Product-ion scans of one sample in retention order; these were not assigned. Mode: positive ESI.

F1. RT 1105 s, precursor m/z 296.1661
m_z: [149.0177, 184.0187, 279.1361, 296.1622]
rel_int: [9, 28, 70, 100]

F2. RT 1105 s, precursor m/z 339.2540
m_z: [98.9773, 154.9302, 158.9944, 159.0262, 174.9404, 180.9735, 214.9574, 218.9193, 219.0123, 219.0230, 219.0560, 219.0867, 256.9617, 274.9825, 279.0725]
rel_int: [29, 9, 15, 14, 6, 4, 5, 5, 7, 11, 14, 11, 100, 5, 27]

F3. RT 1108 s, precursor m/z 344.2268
m_z: [98.9847, 152.0579, 174.9916, 215.0259, 251.0003, 327.0093, 327.0786, 327.2011, 344.2273]
rel_int: [35, 5, 29, 5, 30, 83, 100, 29, 13]

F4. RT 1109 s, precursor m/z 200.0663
m_z: [54.9888, 98.9749, 140.0006, 158.9969, 159.0328]
rel_int: [6, 100, 51, 13, 28]

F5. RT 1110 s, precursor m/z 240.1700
m_z: [73.0284, 73.0328, 84.0813, 84.0871, 85.0423, 105.0297, 127.0880, 133.0916, 149.0222, 180.9760, 195.1246, 198.1026, 198.1581, 223.1206]
rel_int: [7, 4, 5, 7, 17, 5, 54, 12, 19, 8, 41, 7, 13, 100]

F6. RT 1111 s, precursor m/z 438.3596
m_z: [83.0826, 84.0800, 100.1132, 255.9784, 256.9650, 257.9703, 317.8990, 317.9581, 318.0324, 336.0419, 438.3603]
rel_int: [3, 3, 15, 20, 35, 33, 3, 5, 3, 6, 100]

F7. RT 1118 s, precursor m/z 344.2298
m_z: [98.9846, 152.0634, 153.0672, 168.0565, 174.9912, 215.0242, 233.0371, 250.9995, 251.0445, 283.9828, 327.0075, 327.0769, 327.2038, 344.2267]
rel_int: [41, 5, 4, 5, 31, 7, 7, 38, 7, 5, 99, 100, 15, 19]

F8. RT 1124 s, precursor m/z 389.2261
m_z: [59.0635, 263.0201, 345.0252, 389.2279]
rel_int: [2, 13, 6, 100]

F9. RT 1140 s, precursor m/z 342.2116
m_z: [88.1155, 153.0679, 240.9881, 256.9673, 257.0049]
rel_int: [21, 27, 46, 100, 12]

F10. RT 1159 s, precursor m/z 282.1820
m_z: [73.0307, 87.0475, 88.1149, 101.9491, 162.0067, 180.9767, 219.1233, 282.1842]
rel_int: [13, 19, 33, 20, 100, 72, 53, 98]

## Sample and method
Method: positive mode
Run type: pooled QC
Dataset: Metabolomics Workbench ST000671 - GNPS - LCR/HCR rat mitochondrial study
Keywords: Metabolomics Workbench, ST000671, MS analysis
